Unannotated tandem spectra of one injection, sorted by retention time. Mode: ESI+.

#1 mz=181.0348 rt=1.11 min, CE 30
mz,intensity
115.0412,999
117.0367,992
116.0331,368
56.0580,252
114.0374,230
55.0546,184
120.0562,140
122.0518,135
73.9862,133
71.9904,115
181.0347,100
74.9896,59
121.0486,56
152.0946,50
72.9939,49

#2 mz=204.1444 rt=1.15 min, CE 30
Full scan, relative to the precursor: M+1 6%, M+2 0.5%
mz,intensity
204.1443,999
144.1039,117
51.0340,10
51.0371,6
116.1090,5

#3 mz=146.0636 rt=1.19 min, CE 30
mz,intensity
146.0610,999
61.0109,401
82.0652,300
55.0546,178
101.0422,131
87.0263,109
121.9666,100
98.0598,98
122.9694,90

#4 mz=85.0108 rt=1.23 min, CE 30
mz,intensity
85.0107,999
74.9849,5

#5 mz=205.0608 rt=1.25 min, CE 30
mz,intensity
160.0757,999

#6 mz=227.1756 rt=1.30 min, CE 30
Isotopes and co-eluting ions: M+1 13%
mz,intensity
114.0915,999

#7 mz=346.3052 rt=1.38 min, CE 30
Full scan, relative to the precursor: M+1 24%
mz,intensity
346.3058,999
58.0655,225
268.3001,153
122.0547,10

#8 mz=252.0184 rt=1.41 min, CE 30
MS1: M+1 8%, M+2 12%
mz,intensity
188.0200,999
160.0250,504
84.0809,497

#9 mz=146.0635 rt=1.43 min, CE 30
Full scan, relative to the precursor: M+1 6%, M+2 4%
mz,intensity
146.0603,999
82.0653,55
61.0110,54
55.0546,49
101.0422,45
87.0267,42
98.0601,30
75.0265,21
65.0057,12
129.0369,11
58.9952,7
53.0390,6
121.9658,6
128.0503,6
122.9703,6
98.1163,5

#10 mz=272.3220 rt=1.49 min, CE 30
mz,intensity
100.0758,999
254.2480,102
272.3222,76
104.0708,42

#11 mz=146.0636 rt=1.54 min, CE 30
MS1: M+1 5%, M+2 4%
mz,intensity
146.0606,999
61.0110,226
55.0546,198
82.0651,184
87.0266,154
98.0604,139
101.0421,138
121.9661,95
122.9694,82
65.0056,71
128.0494,40
81.0333,35
129.0365,33
75.0263,26

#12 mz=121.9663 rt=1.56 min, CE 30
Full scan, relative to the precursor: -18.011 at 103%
mz,intensity
79.0543,999
94.0654,896
107.0730,862
82.0623,650

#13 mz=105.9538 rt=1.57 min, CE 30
mz,intensity
64.9275,999

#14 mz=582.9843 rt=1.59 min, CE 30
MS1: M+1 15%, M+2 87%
mz,intensity
582.9836,999
171.0685,832
269.0455,237
263.0716,230
473.0150,195
173.0656,181
381.0122,116
379.0143,113
265.0692,93
471.0170,77
361.0486,67
281.0821,66
271.0434,52
363.0458,38
137.1077,37

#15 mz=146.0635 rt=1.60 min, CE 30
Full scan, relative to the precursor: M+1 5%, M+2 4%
mz,intensity
146.0617,999
55.0546,502
101.0422,493
82.0653,455
61.0110,448
121.9661,374
87.0264,337
122.9705,337
98.0601,270
75.0263,156
65.0059,155
81.0335,95
129.0375,59
58.9955,50
62.9292,42
100.0757,35

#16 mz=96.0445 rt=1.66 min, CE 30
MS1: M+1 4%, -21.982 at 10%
mz,intensity
96.0445,999
78.0340,17

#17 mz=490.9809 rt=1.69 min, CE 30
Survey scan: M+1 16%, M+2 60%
mz,intensity
171.0685,999
490.9807,733
381.0117,292
269.0456,254
173.0656,240
379.0144,180
271.0428,59

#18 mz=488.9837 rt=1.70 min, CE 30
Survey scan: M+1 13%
mz,intensity
171.0685,999
488.9836,824
379.0145,463
269.0454,264

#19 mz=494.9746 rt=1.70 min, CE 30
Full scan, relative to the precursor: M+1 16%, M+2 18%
mz,intensity
494.9750,999
173.0655,723
171.0685,483
383.0090,360
271.0428,196
381.0119,189
269.0454,115
385.0068,61

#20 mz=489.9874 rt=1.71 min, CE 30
mz,intensity
489.9866,999
172.0720,598
171.0683,457
380.0176,398
270.0489,164
379.0143,121
269.0458,117
213.0532,57
172.9765,26

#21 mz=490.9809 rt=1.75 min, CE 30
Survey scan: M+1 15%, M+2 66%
mz,intensity
171.0685,999
490.9807,845
381.0117,315
269.0455,269
173.0655,249
379.0144,198
271.0426,62

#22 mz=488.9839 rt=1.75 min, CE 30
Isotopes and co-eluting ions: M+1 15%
mz,intensity
171.0685,999
488.9836,692
379.0145,422
269.0455,269

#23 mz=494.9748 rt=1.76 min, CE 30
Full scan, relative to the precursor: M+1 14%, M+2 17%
mz,intensity
494.9752,999
173.0656,690
171.0685,475
383.0089,307
271.0428,181
381.0122,143
269.0457,127
385.0059,54

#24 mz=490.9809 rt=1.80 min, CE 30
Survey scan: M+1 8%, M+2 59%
mz,intensity
171.0685,999
490.9812,812
381.0125,320
269.0452,242
173.0653,217
379.0162,196
271.0433,41

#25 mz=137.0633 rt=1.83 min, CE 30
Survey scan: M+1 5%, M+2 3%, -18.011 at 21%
mz,intensity
55.0546,999
73.0649,998
137.0599,851
119.0526,275
94.0652,102
122.0363,56
65.0059,53
73.0941,48
54.0187,47

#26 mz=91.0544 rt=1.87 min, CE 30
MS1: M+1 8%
mz,intensity
91.0544,999
65.0388,156

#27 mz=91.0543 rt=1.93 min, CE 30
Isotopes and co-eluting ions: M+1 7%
mz,intensity
91.0544,999
65.0388,154

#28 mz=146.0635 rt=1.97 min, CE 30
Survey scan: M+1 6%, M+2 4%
mz,intensity
146.0605,999
55.0546,181
61.0110,145
82.0654,138
87.0261,125
101.0421,125
121.9661,120
122.9696,107
128.0499,80
118.0647,43
98.0599,37
65.0058,34
75.0262,26
70.0651,25
129.0370,24
112.0714,21

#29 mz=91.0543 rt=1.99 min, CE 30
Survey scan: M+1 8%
mz,intensity
91.0544,999
65.0388,156

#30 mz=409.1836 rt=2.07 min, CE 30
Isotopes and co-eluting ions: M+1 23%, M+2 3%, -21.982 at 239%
mz,intensity
409.1834,999
203.0531,24

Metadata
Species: Arabidopsis thaliana
Instrument: Thermo Q Exactive HF hybrid Orbitrap
Run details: material: plant tissue; method: HILIC amide, positive mode
Study: Arabidopsis Nit1 knockout metabolomics
